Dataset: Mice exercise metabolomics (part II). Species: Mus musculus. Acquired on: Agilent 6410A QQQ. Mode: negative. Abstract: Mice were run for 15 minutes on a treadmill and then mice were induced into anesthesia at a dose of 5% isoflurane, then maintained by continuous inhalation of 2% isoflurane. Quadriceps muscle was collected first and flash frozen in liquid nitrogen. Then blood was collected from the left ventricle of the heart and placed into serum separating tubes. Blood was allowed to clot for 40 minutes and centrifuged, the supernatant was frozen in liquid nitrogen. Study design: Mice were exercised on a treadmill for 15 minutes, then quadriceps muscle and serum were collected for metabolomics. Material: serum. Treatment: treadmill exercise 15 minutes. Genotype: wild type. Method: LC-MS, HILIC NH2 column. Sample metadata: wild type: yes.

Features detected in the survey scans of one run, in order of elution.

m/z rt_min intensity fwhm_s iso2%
329.924 23.77 8.4e2 15 -
208.076 23.79 1.0e3 29 -
193.058 23.79 9.7e2 40 -
299.825 23.79 8.7e2 19 -
261.060 23.80 1.5e3 38 -
162.841 23.80 8.3e2 5 -
257.929 23.82 2.1e3 43 -
132.939 23.82 9.9e2 14 -
289.913 23.82 9.4e2 47 -
119.035 23.84 2.0e3 215 -
287.914 23.84 1.8e3 29 -
260.923 23.84 1.1e3 18 -
234.924 23.85 2.9e3 17 -
314.909 23.85 2.0e3 97 -
474.845 23.85 1.5e3 199 -
116.966 23.85 9.4e2 22 -
487.287 23.85 8.4e2 41 -
306.082 23.87 1.5e3 10 -
257.827 23.87 8.3e2 10 -
274.882 23.89 1.2e3 10 -
414.874 23.89 1.2e3 9 -
290.910 23.89 9.3e2 6 -
219.849 23.89 8.4e2 39 -
196.907 23.92 1.2e3 38 -
173.961 23.94 2.5e3 66 -
116.962 23.95 8.5e2 7 -
332.917 23.97 1.5e3 9 -
195.814 23.97 1.1e3 29 -
276.933 23.97 1.1e3 9 -
186.977 23.97 8.3e2 14 -
197.810 23.99 1.4e3 20 -
370.873 23.99 9.7e2 59 -
283.265 24.00 1.3e3 17 -
248.975 24.00 1.2e3 19 -
195.811 24.02 1.1e3 9 -
439.879 24.02 1.0e3 70 -
335.906 24.04 2.3e3 106 -
274.885 24.04 1.1e3 17 -
414.875 24.04 1.1e3 10 -
214.918 24.05 1.7e3 36 -
380.908 24.05 1.1e3 48 -
285.099 24.05 9.4e2 14 -
311.913 24.07 1.6e3 79 -
442.871 24.07 9.5e2 48 -
255.240 24.09 3.0e3 15 -
234.927 24.09 2.7e3 12 -
292.898 24.09 2.5e3 12 -
191.026 24.09 1.1e3 7 -
380.911 24.09 1.0e3 14 -
230.920 24.09 8.7e2 14 -
290.910 24.09 8.6e2 26 -
313.911 24.10 1.5e3 29 -
283.269 24.10 1.3e3 12 -
136.942 24.12 3.6e3 33 -
257.932 24.12 2.2e3 13 -
197.814 24.12 1.4e3 22 -
338.899 24.12 1.3e3 18 -
193.061 24.12 1.1e3 8 -
162.844 24.12 9.9e2 17 -
162.841 24.14 1.3e3 14 -
156.948 24.14 1.2e3 29 -
257.823 24.14 1.0e3 37 -
395.868 24.14 8.6e2 30 -
398.868 24.15 1.0e3 103 -
982.997 24.17 1.4e3 292 -
115.080 24.17 8.6e2 29 -
338.904 24.19 1.3e3 14 -
331.921 24.19 1.0e3 49 -
233.927 24.20 3.1e3 21 -
292.895 24.20 2.9e3 48 -
247.050 24.22 3.8e3 18 -
370.871 24.22 8.7e2 32 -
247.043 24.24 3.2e3 14 -
191.024 24.24 1.3e3 5 -
230.918 24.24 8.6e2 5 -
397.865 24.25 9.2e2 12 -
186.978 24.27 8.4e2 34 -
287.918 24.29 1.9e3 26 -
155.953 24.29 1.6e3 20 -
234.927 24.34 2.8e3 6 -
306.081 24.34 1.5e3 48 -
260.923 24.34 1.3e3 39 -
297.828 24.34 1.2e3 31 -
285.103 24.34 9.8e2 6 -
174.959 24.37 2.6e3 20 -
310.905 24.37 2.2e3 57 -
257.928 24.37 2.0e3 6 -
209.939 24.37 1.6e3 41 -
173.965 24.39 2.5e3 23 -
198.958 24.39 1.2e3 39 -
194.913 24.39 1.1e3 9 -
395.875 24.39 9.2e2 13 -
176.050 24.40 1.6e3 47 -
248.977 24.40 1.2e3 13 -
191.022 24.42 1.4e3 9 -
274.885 24.42 1.0e3 11 -
313.916 24.44 1.2e3 14 -
208.078 24.44 1.1e3 26 -
257.933 24.45 2.2e3 7 -
335.910 24.45 2.0e3 6 -
310.910 24.45 2.0e3 11 -
380.911 24.45 1.0e3 8 -
247.046 24.47 3.9e3 8 -
249.044 24.47 1.5e3 12 -
332.920 24.47 1.5e3 33 -
329.929 24.47 1.0e3 28 -
196.912 24.47 9.9e2 9 -
193.060 24.47 8.9e2 14 -
233.929 24.49 3.5e3 33 -
299.824 24.49 9.2e2 14 -
314.908 24.50 2.2e3 9 -
310.904 24.50 2.0e3 8 -
475.842 24.50 8.9e2 15 -
173.961 24.52 3.0e3 15 -
197.811 24.52 1.5e3 15 -
247.043 24.54 3.4e3 7 -
209.937 24.54 1.7e3 13 -
283.267 24.54 1.3e3 4 -
143.112 24.54 8.8e2 5 -
958.973 24.55 1.3e3 399 -
196.906 24.55 1.3e3 7 -
116.966 24.55 1.1e3 58 -
171.141 24.55 8.5e2 7 -
330.924 24.57 3.1e3 33 -
292.894 24.57 2.8e3 7 -
257.927 24.57 2.3e3 8 -
272.890 24.57 1.5e3 65 -
306.078 24.57 1.5e3 8 -
160.846 24.57 1.1e3 12 -
230.920 24.60 8.9e2 22 -
292.899 24.64 2.8e3 6 -
155.954 24.64 1.6e3 6 -
276.936 24.64 1.4e3 52 -
248.980 24.64 1.1e3 6 -
414.880 24.64 9.7e2 69 -
162.845 24.64 9.2e2 9 -
287.919 24.65 1.8e3 6 -
274.888 24.65 1.1e3 6 -
289.912 24.65 8.9e2 16 -
247.048 24.67 3.6e3 6 -
136.943 24.67 3.5e3 6 -
314.912 24.67 2.4e3 24 -
440.875 24.67 1.9e3 112 -
311.916 24.67 1.6e3 7 -
331.926 24.67 9.4e2 6 -
259.928 24.69 1.4e3 6 -
261.060 24.69 1.3e3 30 -
285.106 24.69 1.0e3 9 -
337.903 24.70 2.2e3 39 -
59.018 24.70 9.9e2 8 -
234.927 24.72 2.8e3 24 -
397.869 24.72 1.0e3 44 -
257.822 24.72 9.0e2 7 -
233.927 24.74 3.0e3 4 -
311.913 24.74 1.4e3 13 -
219.850 24.74 9.0e2 18 -
247.045 24.75 3.4e3 4 -
194.940 24.75 8.8e2 9 -
330.921 24.77 2.8e3 4 -
292.894 24.77 2.5e3 6 -
283.268 24.77 1.4e3 22 -
173.964 24.79 2.8e3 7 -
310.906 24.79 2.0e3 9 -
289.914 24.79 9.4e2 37 -
306.083 24.80 1.9e3 19 -
247.048 24.82 3.6e3 6 -
174.960 24.82 2.9e3 8 -
285.105 24.82 1.2e3 7 -
194.909 24.82 1.2e3 10 -
198.960 24.82 1.0e3 25 -
191.025 24.82 1.0e3 11 -
248.979 24.84 1.4e3 7 -
211.934 24.85 8.4e2 6 -
297.827 24.87 1.2e3 22 -
372.974 24.87 1.0e3 76 -
332.920 24.89 1.7e3 83 -
160.847 24.89 1.3e3 8 -
257.821 24.89 1.0e3 4 -
233.927 24.90 3.4e3 5 -
366.890 24.90 1.2e3 18 -
352.861 24.90 1.0e3 60 -
195.814 24.90 8.9e2 5 -
143.112 24.90 8.7e2 31 -
214.918 24.92 1.7e3 34 -
558.067 24.92 9.4e2 40 -
442.871 24.92 9.0e2 16 -
331.923 24.94 1.1e3 65 -
290.905 24.94 9.1e2 8 -
211.937 24.94 8.4e2 9 -
314.908 24.97 2.1e3 25 -
325.025 24.99 1.0e3 14 -
310.909 25.00 1.9e3 12 -
335.909 25.00 1.8e3 23 -
311.913 25.00 1.5e3 18 -
157.129 25.00 1.1e3 17 -
255.827 25.00 9.6e2 45 -
219.851 25.00 8.7e2 6 -
982.016 25.02 2.6e3 210 -
173.965 25.02 2.5e3 12 -
337.906 25.02 2.1e3 15 -
249.041 25.02 1.8e3 30 -
276.938 25.02 1.1e3 17 -
257.826 25.02 9.6e2 12 -
440.875 25.04 1.7e3 57 -
997.014 25.04 1.4e3 84 -
173.961 25.05 3.0e3 25 -
260.921 25.05 1.2e3 7 -
297.825 25.05 1.1e3 6 -
194.916 25.07 1.3e3 10 -
248.979 25.07 1.2e3 8 -
156.950 25.07 9.1e2 4 -
198.961 25.09 1.0e3 16 -
186.978 25.09 9.4e2 28 -
208.074 25.10 1.1e3 27 -
259.925 25.12 1.8e3 42 -
247.046 25.14 3.6e3 15 -
197.810 25.14 1.5e3 20 -
272.886 25.14 1.2e3 13 -
313.910 25.15 1.4e3 11 -
196.908 25.17 1.1e3 18 -
261.058 25.17 1.1e3 10 -
208.078 25.17 9.9e2 14 -
209.077 25.19 8.7e2 11 -
257.928 25.20 2.3e3 25 -
248.975 25.20 1.4e3 11 -
310.905 25.22 2.0e3 12 -
136.941 25.24 3.7e3 67 -
306.079 25.24 1.2e3 14 -
193.057 25.24 8.5e2 14 -
518.854 25.25 1.0e3 41 -
330.922 25.27 3.6e3 71 -
257.822 25.27 1.0e3 15 -
198.959 25.29 8.7e2 8 -
306.083 25.30 1.3e3 20 -
195.818 25.30 1.1e3 23 -
272.890 25.32 1.6e3 14 -
156.951 25.32 1.1e3 10 -
193.060 25.34 1.2e3 26 -
578.820 25.35 8.4e2 54 -
297.829 25.39 1.3e3 25 -
247.046 25.40 3.9e3 28 -
396.868 25.40 3.8e3 131 -
173.963 25.40 2.6e3 14 -
209.939 25.40 1.7e3 71 -
289.917 25.40 8.5e2 13 -
335.907 25.42 2.3e3 35 -
313.915 25.42 1.5e3 22 -
558.067 25.42 8.9e2 35 -
310.906 25.44 2.2e3 39 -
157.129 25.44 1.2e3 27 -
162.846 25.44 1.0e3 8 -
257.930 25.45 2.1e3 10 -
314.913 25.45 2.0e3 30 -
274.886 25.45 1.1e3 55 -
397.868 25.50 1.2e3 42 -
116.968 25.50 1.0e3 24 -
233.929 25.52 3.5e3 46 -
208.075 25.52 1.3e3 37 -
306.076 25.52 1.2e3 6 -
255.829 25.54 8.5e2 19 -
364.893 25.55 2.7e3 89 -
439.878 25.55 9.8e2 33 -
219.849 25.57 8.7e2 19 -
314.909 25.59 2.2e3 29 -
209.072 25.59 1.0e3 8 -
380.908 25.59 9.1e2 35 -
234.926 25.60 3.0e3 47 -
211.932 25.60 1.1e3 15 -
248.978 25.62 1.5e3 27 -
260.923 25.62 1.3e3 14 -
518.852 25.62 1.0e3 38 -
289.916 25.64 8.4e2 7 -
337.901 25.65 2.0e3 21 -
967.003 25.67 1.9e3 84 -
338.900 25.67 1.6e3 94 -
311.912 25.67 1.5e3 37 -
442.868 25.67 1.1e3 20 -
414.878 25.67 9.6e2 30 -
176.049 25.70 1.7e3 41 -
198.958 25.70 8.3e2 28 -
174.958 25.72 2.8e3 34 -
249.038 25.72 1.6e3 7 -
160.845 25.72 1.5e3 23 -
306.080 25.72 1.2e3 22 -
261.061 25.72 1.2e3 18 -
195.815 25.72 1.2e3 39 -
272.886 25.75 1.5e3 31 -
248.974 25.75 1.5e3 9 -
197.811 25.75 1.3e3 29 -
255.825 25.75 1.0e3 16 -
186.975 25.77 1.2e3 11 -
173.961 25.79 3.0e3 29 -
230.918 25.79 1.0e3 11 -
287.916 25.80 2.0e3 29 -
255.828 25.80 1.0e3 19 -
198.955 25.80 9.7e2 8 -
352.859 25.80 8.5e2 14 -
156.949 25.82 1.3e3 29 -
191.023 25.82 9.4e2 14 -
331.918 25.82 9.4e2 9 -
162.843 25.84 1.1e3 28 -
196.909 25.85 1.3e3 37 -
247.043 25.87 3.8e3 17 -
257.929 25.87 2.0e3 11 -
260.922 25.87 1.3e3 16 -
329.927 25.87 1.1e3 43 -
290.908 25.87 8.4e2 42 -
209.936 25.89 1.6e3 14 -
261.059 25.89 1.1e3 8 -
331.924 25.89 1.1e3 6 -
956.975 25.90 3.6e3 399 -
214.919 25.92 1.7e3 48 -
249.041 25.92 1.6e3 22 -
289.914 25.92 8.7e2 11 -
338.903 25.95 1.4e3 6 -
297.827 25.95 1.2e3 25 -
157.128 25.95 1.1e3 21 -
194.938 25.95 9.6e2 13 -
119.036 25.99 3.4e3 73 -
337.901 26.12 2.1e3 8 -
1040.039 26.12 1.7e3 3 -
372.973 26.12 8.6e2 8 -
1031.980 26.12 8.4e2 4 -
330.921 26.14 3.2e3 8 -
255.238 26.14 2.5e3 6 -
283.268 26.14 1.6e3 8 -
370.869 26.14 8.7e2 7 -
364.892 26.15 2.5e3 8 -
314.909 26.15 2.2e3 8 -
310.905 26.15 1.8e3 8 -
249.041 26.15 1.8e3 8 -
272.887 26.15 1.4e3 8 -
197.810 26.15 1.3e3 8 -
366.890 26.15 1.3e3 21 -
194.908 26.15 1.0e3 6 -
255.826 26.15 8.7e2 6 -
174.957 26.17 2.6e3 8 -
214.916 26.17 1.4e3 8 -
518.854 26.17 9.4e2 10 -
234.926 26.19 2.9e3 8 -
335.905 26.19 1.7e3 8 -
440.874 26.19 1.6e3 8 -
331.923 26.19 8.5e2 8 -
259.924 26.20 1.5e3 8 -
195.813 26.20 1.1e3 6 -
198.959 26.20 9.4e2 12 -
313.912 26.22 1.2e3 8 -
306.080 26.22 9.9e2 6 -
230.920 26.22 9.7e2 16 -
397.866 26.22 9.5e2 8 -
395.866 26.22 9.4e2 8 -
439.879 26.22 8.6e2 18 -
177.047 26.25 9.0e2 32 -
156.952 26.27 1.4e3 9 -
194.937 26.27 9.6e2 15 -
211.941 26.27 8.8e2 4 -
440.880 26.29 1.8e3 10 -
306.084 26.29 1.2e3 7 -
186.982 26.30 9.0e2 9 -
196.910 26.32 1.2e3 18 -
160.848 26.32 1.1e3 7 -
257.826 26.32 9.0e2 12 -
474.846 26.34 1.6e3 33 -
285.104 26.34 1.5e3 17 -
440.876 26.35 1.6e3 30 -
314.911 26.37 2.3e3 31 -
155.951 26.37 1.4e3 7 -
198.958 26.37 1.1e3 14 -
116.965 26.37 9.8e2 26 -
274.885 26.37 8.8e2 7 -
259.925 26.39 1.9e3 16 -
208.076 26.39 1.1e3 20 -
397.870 26.39 9.4e2 22 -
380.911 26.40 1.0e3 42 -
199.812 26.40 9.5e2 18 -
263.061 26.40 9.1e2 20 -
290.915 26.40 8.8e2 8 -
370.874 26.40 8.5e2 25 -
311.914 26.42 1.6e3 32 -
518.854 26.42 1.0e3 18 -
337.903 26.44 2.2e3 16 -
260.924 26.44 1.4e3 23 -
234.928 26.45 2.8e3 18 -
283.268 26.45 1.3e3 9 -
274.885 26.45 1.1e3 17 -
230.918 26.45 1.1e3 9 -
143.112 26.45 8.9e2 13 -
261.066 26.47 1.5e3 8 -
292.896 26.49 2.6e3 18 -
119.033 26.49 1.9e3 12 -
162.843 26.49 1.4e3 43 -
398.864 26.49 8.9e2 7 -
257.822 26.50 9.6e2 6 -
209.940 26.52 1.8e3 15 -
259.928 26.52 1.6e3 20 -
332.921 26.54 1.7e3 54 -
313.912 26.54 1.3e3 16 -
272.892 26.54 1.2e3 12 -
257.930 26.55 2.2e3 50 -
209.073 26.55 9.3e2 22 -
